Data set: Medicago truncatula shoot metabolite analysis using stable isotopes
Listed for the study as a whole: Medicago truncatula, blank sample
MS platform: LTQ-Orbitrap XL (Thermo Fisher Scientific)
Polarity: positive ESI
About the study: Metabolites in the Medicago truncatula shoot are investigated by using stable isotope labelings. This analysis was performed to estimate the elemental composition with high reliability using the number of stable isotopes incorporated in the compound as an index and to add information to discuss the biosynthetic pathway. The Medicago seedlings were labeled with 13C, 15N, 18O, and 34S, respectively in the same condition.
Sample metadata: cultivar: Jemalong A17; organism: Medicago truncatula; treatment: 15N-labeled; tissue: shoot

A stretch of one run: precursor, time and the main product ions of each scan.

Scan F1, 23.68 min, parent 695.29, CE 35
strong: 663.26 / 556.33 / 538.30 | medium: 645.26 / 329.24 / 328.39 | weak: 677.37 / 524.30 / 631.24 / 389.37 / 333.39 / 539.21 / 613.28 / 327.30 / 351.24 / 330.13

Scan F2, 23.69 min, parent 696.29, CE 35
strong: 664.24 / 663.29 | medium: 556.33 / 539.33 / 538.33 / 557.27 / 646.27 / 329.27 / 645.28 | weak: 678.30 / 677.29 / 524.23 / 632.34 / 614.29 / 525.35 / 330.38 / 333.26 / 389.33 / 506.21 / 631.22

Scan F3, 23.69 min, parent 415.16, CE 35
strong: 397.11 / 371.34 | medium: 167.17 / 149.07 / 121.17 / 213.07 / 231.09 / 379.31 / 257.15 / 247.17 / 275.22 / 361.13 / 215.16 / 233.17 / 229.21 / 293.25 / 329.33 | weak: 378.62 / 123.11 / 211.15 / 239.24 / 191.18 / 127.04 / 333.21 / 353.08 / 185.12 / 406.16 / 311.25

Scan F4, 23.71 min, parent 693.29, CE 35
strong: 663.23 / 556.29 / 538.31 / 664.26 | medium: 539.32 / 557.31 / 645.30 | weak: 524.39 / 646.25 / 329.25 / 631.17 / 328.33 / 677.28 / 523.76 / 327.36 / 613.25 / 632.38 / 389.44 / 614.26

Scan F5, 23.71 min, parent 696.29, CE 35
strong: 663.32 / 664.25 / 556.32 / 538.30 | medium: 539.31 / 557.33 / 646.38 / 645.32 | weak: 329.27 / 524.25 / 632.28 / 614.34 / 678.24 / 677.28 / 613.22 / 525.40 / 631.17 / 330.22 / 540.24

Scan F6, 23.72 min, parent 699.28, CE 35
strong: 667.26 / 666.29 / 541.27 / 559.28 | medium: 558.32 / 540.30 / 649.29 / 648.22 | weak: 542.20 / 527.26 / 665.26 / 635.31 / 681.33 / 560.43 / 617.16 / 557.58 / 634.28 / 526.20 / 680.32

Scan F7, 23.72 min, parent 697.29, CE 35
strong: 664.20 / 665.26 | medium: 539.31 / 557.31 / 540.27 / 556.41 / 558.32 / 646.30 / 647.31 / 538.32 | weak: 679.22 / 632.16 / 678.12 / 615.23 / 507.33 / 525.31 / 614.28 / 633.26

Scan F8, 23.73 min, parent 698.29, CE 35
strong: 665.21 / 666.26 | medium: 540.33 / 558.37 / 557.45 / 539.36 / 647.22 / 541.32 / 648.24 | weak: 679.19 / 680.26 / 559.36 / 633.22 / 526.27 / 556.65 / 615.32 / 616.32 / 538.52 / 599.55 / 508.31 / 634.36 / 525.40

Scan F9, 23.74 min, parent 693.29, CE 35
strong: 663.22 / 556.34 / 664.33 / 538.30 | medium: 557.31 / 539.32 / 645.32 / 524.23 | weak: 646.26 / 631.23 / 677.20 / 329.40

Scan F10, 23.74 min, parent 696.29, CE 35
strong: 663.30 / 664.27 / 556.30 / 538.27 | medium: 539.28 / 557.40 / 645.28 / 646.33 | weak: 524.26 / 631.27 / 677.25 / 614.39 / 506.29 / 632.30 / 678.25 / 540.18

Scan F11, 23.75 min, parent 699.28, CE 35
strong: 666.18 / 667.25 / 541.29 | medium: 559.24 / 540.34 / 558.30 / 649.23 / 648.23 | weak: 542.23 / 527.23 / 680.18 / 557.59 / 617.32 / 681.25 / 526.46 / 635.26 / 539.25 / 634.13 / 509.48 / 616.33 / 560.35 / 508.28

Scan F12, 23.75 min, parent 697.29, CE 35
strong: 664.28 / 665.28 | medium: 539.34 / 557.31 / 540.31 / 646.27 / 538.41 / 556.34 / 558.35 / 647.35 | weak: 679.20 / 632.20 / 614.14 / 678.24 / 525.28 / 507.29 / 633.20 / 615.32

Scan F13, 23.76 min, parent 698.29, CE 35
strong: 666.27 / 665.30 / 540.25 / 558.31 | medium: 539.18 / 664.68 / 541.26 / 648.30 / 557.26 / 559.37 / 647.28 | weak: 680.23 / 526.30 / 679.20 / 616.37 / 634.27 / 615.23 / 599.63 / 508.26 / 633.06

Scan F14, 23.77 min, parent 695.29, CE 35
strong: 663.30 / 556.33 / 538.30 / 664.23 | medium: 539.30 / 557.33 / 662.70 / 645.25 / 524.30 | weak: 646.33 / 631.26 / 613.29 / 632.30 / 677.32

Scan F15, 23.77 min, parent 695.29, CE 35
strong: 663.29 / 664.37 / 556.26 | medium: 538.32 / 539.33 / 557.24 / 645.21 / 646.33 | weak: 524.25 / 631.38 / 678.21 / 677.17 / 613.22 / 506.41 / 614.34 / 632.22

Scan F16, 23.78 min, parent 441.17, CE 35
strong: 397.28 | weak: 355.30 / 289.14 / 245.12 / 423.22 / 379.20

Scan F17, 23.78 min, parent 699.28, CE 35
strong: 667.24 / 666.18 / 541.28 / 559.29 | medium: 558.32 / 540.30 / 649.30 / 648.42 | weak: 681.17 / 542.29 / 527.27 / 617.46 / 634.17 / 557.19 / 635.12 / 680.16 / 539.67 / 560.33 / 509.33 / 508.42 / 616.36 / 526.31

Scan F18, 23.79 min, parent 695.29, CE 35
strong: 665.29 / 664.24 / 539.30 / 557.34 | medium: 540.29 / 558.28 / 647.26 / 556.41 / 646.44 / 679.27 / 538.24 / 517.09 | weak: 678.22 / 525.33 / 633.23 / 615.33 / 614.17 / 599.59 / 526.22 / 632.20 / 507.38 / 645.73 / 499.12 / 541.32 / 661.40 / 508.32

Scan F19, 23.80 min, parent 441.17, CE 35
strong: 397.28 | medium: 398.38 / 355.24 | weak: 289.17 / 245.19 / 423.21 / 379.31 / 231.11

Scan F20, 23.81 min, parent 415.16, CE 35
strong: 397.25 / 167.12 | medium: 149.07 / 257.22 / 371.23 / 213.09 / 275.24 / 379.20 / 233.29 / 121.04 / 231.19 / 215.19 / 361.22 / 229.18 / 239.20 / 293.07 / 127.01 | weak: 355.25 / 211.21 / 247.24 / 191.22 / 147.02 / 175.26 / 189.00 / 187.14 / 343.21 / 249.09 / 123.13

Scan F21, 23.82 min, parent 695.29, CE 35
strong: 663.26 / 538.25 / 556.27 | medium: 645.17 / 677.17 | weak: 524.30 / 631.22 / 613.29 / 539.10 / 676.31 / 659.26

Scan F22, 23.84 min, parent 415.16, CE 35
strong: 397.13 / 167.17 | medium: 149.06 / 257.21 / 379.14 / 371.30 / 275.12 / 231.20 / 213.09 / 361.17 / 121.11 / 233.24 / 229.12 / 239.17 / 215.27 / 355.25 / 211.23 | weak: 293.14 / 247.20 / 127.11 / 175.16 / 187.16 / 123.08 / 147.14 / 183.19 / 193.09 / 131.11 / 191.08

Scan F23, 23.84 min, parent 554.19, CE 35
strong: 536.90 / 501.04 / 313.12 / 355.26 | medium: 331.07 / 483.04 / 397.18 / 536.16 / 518.90 / 179.02 | weak: 379.24 / 289.16 / 465.08 / 173.22

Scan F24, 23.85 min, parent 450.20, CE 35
strong: 415.09 / 432.77 | medium: 397.10 / 414.39 / 379.21 / 431.79 | weak: 167.07 / 249.02 / 405.18 / 441.23 / 378.52 / 396.07 / 418.30 / 406.37 / 369.50

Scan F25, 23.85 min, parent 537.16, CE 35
strong: 501.02 / 355.29 / 313.17 | medium: 397.30 / 331.11 / 483.08 / 519.25 / 179.13 / 379.16 / 518.50 / 354.67 | weak: 493.36 / 505.30 / 289.18 / 415.28 / 153.07 / 173.19 / 492.37 / 165.17 / 396.69 / 465.19 / 491.09 / 504.23 / 528.28 / 361.22 / 512.29 / 482.39

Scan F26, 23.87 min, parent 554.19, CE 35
strong: 536.98 / 500.96 / 313.07 / 355.23 | medium: 483.12 / 331.21 / 536.22 / 397.19 / 518.95 / 179.12 | weak: 289.18 / 379.27 / 465.06 / 173.22 / 518.35 / 415.21

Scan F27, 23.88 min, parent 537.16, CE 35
strong: 501.08 / 355.21 / 313.08 / 397.24 / 331.04 | medium: 518.78 / 483.03 / 179.14 / 379.21 / 519.39 / 505.14 / 289.16 / 492.43 | weak: 173.18 / 493.38 / 153.08 / 165.14 / 527.48 / 215.15 / 189.08 / 491.34 / 499.23 / 433.55 / 375.24 / 521.21 / 361.15 / 476.90 / 391.16

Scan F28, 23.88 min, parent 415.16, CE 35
strong: 397.12 / 167.08 / 371.27 | medium: 257.17 / 149.09 / 275.22 / 213.15 / 379.13 / 231.11 / 233.14 / 361.16 / 121.07 / 239.21 / 229.15 / 215.21 / 211.24 / 127.00 / 355.25 / 293.28 | weak: 247.19 / 248.80 / 187.13 / 189.22 / 205.21 / 175.10 / 329.17 / 191.15 / 323.12

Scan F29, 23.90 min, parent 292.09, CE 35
strong: 274.09 | medium: 246.26 | weak: 248.16 / 230.18 / 188.14 / 130.14 / 189.15 / 245.33 / 131.11 / 206.15 / 160.19 / 256.18

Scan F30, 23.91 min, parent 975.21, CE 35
strong: 799.18 | medium: 798.48 / 353.08 / 529.02 / 447.18 / 271.09 | weak: 957.26 / 623.18 / 845.14 / 335.05 / 649.43 / 795.03

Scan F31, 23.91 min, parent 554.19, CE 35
strong: 536.96 / 501.10 / 313.02 / 355.11 / 331.15 / 483.13 | medium: 397.19 / 536.27 / 518.95 / 379.24 | weak: 289.09 / 179.18 / 535.48 / 173.04 / 522.15 / 482.51 / 509.11 / 545.11 / 510.39 / 534.29 / 473.36 / 415.25 / 464.68 / 413.13 / 468.31 / 386.34

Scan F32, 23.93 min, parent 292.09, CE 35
strong: 274.13 | medium: 246.09 / 248.12 | weak: 188.06 / 230.11 / 189.08 / 130.08 / 131.10 / 256.20 / 160.15

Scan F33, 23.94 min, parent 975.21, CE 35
strong: 799.18 | medium: 447.14 / 798.57 / 353.08 / 528.99 / 271.14 / 623.19 | weak: 957.04 / 925.17 / 964.56 / 931.69

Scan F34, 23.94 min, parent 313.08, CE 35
strong: 269.12 | weak: 227.16 / 295.22

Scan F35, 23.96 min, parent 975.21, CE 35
strong: 799.00 | medium: 353.10 / 529.02 / 447.25 / 271.16 | weak: 623.15 / 957.37

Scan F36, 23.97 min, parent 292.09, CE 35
strong: 274.07 | medium: 246.28 / 248.13 | weak: 230.17 / 188.16 / 130.07 / 189.15 / 245.29 / 131.04 / 206.17 / 160.16 / 256.15

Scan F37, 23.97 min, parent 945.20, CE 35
strong: 768.98 | medium: 271.18 / 323.13 / 447.11 / 499.14 | weak: 623.17 / 926.86 / 593.02

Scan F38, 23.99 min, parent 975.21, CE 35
strong: 799.04 | medium: 529.07 / 447.22 / 353.21 / 271.15 | weak: 623.25 / 957.78 / 352.60 / 956.93 / 335.19

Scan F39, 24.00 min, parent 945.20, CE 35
strong: 769.02 | medium: 271.20 / 323.04 / 447.29 / 499.03 | weak: 926.85 / 623.06 / 305.16

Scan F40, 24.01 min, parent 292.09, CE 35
strong: 274.13 | medium: 246.14 | weak: 248.09 / 188.12 / 130.09 / 189.18 / 230.19 / 256.10 / 131.17 / 206.23

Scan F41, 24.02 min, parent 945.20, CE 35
strong: 769.13 | medium: 271.13 / 447.13 / 323.11 / 499.08 | weak: 768.40 / 623.20 / 304.96 / 927.21

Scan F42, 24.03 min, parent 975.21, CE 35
strong: 799.11 | medium: 353.13 / 447.21 / 798.49 / 529.07 | weak: 271.19 / 623.15 / 957.30 / 335.23 / 813.68 / 942.34

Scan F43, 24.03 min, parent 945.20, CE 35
strong: 770.00 / 769.00 | medium: 271.18 / 323.16 / 447.17 / 272.07 / 928.38 / 927.61 / 499.03 | weak: 914.02 / 448.27 / 572.55 / 324.16 / 878.05 / 909.67 / 901.45 / 923.32 / 902.46 / 500.20 / 751.21 / 849.91 / 386.27 / 891.34 / 623.66 / 813.27 / 577.30 / 385.30 / 936.75

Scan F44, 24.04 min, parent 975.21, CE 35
strong: 799.01 / 800.06 | medium: 529.17 / 957.33 / 447.08 / 353.11 / 530.14 / 623.28 / 271.26 / 448.07 | weak: 353.94 / 931.67 / 624.18 / 932.54 / 813.38 / 814.24 / 942.25 / 464.58 / 958.11 / 680.80 / 411.08 / 335.09 / 511.80 / 939.91 / 640.50 / 945.18 / 835.97 / 868.06

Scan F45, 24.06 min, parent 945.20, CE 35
strong: 769.08 | medium: 271.12 / 447.25 / 323.04 / 499.13 | weak: 769.93

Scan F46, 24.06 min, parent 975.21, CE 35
strong: 798.97 | medium: 447.12 / 353.12 / 529.07 | weak: 623.13 / 271.10 / 957.16 / 942.27 / 910.40 / 649.04 / 299.33 / 943.46

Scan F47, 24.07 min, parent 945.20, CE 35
strong: 770.13 / 769.22 | medium: 447.07 / 271.13 / 323.14 / 500.27 / 901.69 / 927.24 / 914.31 / 499.01 / 324.10 / 272.23 / 913.35 / 928.27 | weak: 790.52 / 659.12 / 918.74 / 687.53 / 870.47 / 719.61 / 884.76 / 448.10 / 533.88 / 857.29 / 763.44 / 882.46 / 623.40 / 369.25

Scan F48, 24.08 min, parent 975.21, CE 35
strong: 798.99 / 800.01 | medium: 353.11 / 447.04 / 957.19 / 911.21 / 529.24 / 943.23 / 623.32 / 528.61 / 271.29 / 798.32 | weak: 335.08 / 812.58 / 912.38 / 958.22 / 705.31 / 530.35 / 932.66 / 813.51 / 848.20 / 781.11 / 775.18 / 959.46 / 944.61 / 931.27 / 770.41 / 925.29

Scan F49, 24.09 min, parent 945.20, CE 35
strong: 769.05 | medium: 271.25 / 323.17 / 447.15 / 499.04 | weak: 770.17

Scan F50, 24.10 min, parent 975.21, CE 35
strong: 799.02 | medium: 353.12 / 529.19 / 447.24 / 271.18 / 943.30 | weak: 910.29 / 956.51 / 623.12 / 911.41 / 957.35 / 942.26 / 930.42 / 909.16 / 813.77 / 335.12 / 939.36 / 566.12 / 938.28 / 915.77 / 846.69 / 788.83 / 812.32 / 299.18 / 871.28

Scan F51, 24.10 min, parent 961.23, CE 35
strong: 785.17 / 271.29 / 942.20 / 943.36 | medium: 784.50 / 353.14 / 529.15 / 928.36 / 917.34 / 789.50 / 580.08 / 925.10 / 916.38 / 870.90 / 837.24 / 443.33 / 739.59 / 855.76 / 709.35 / 753.51 / 929.48 / 923.99 / 433.37 / 896.20 / 772.04 / 716.83 | weak: 780.33 / 840.04
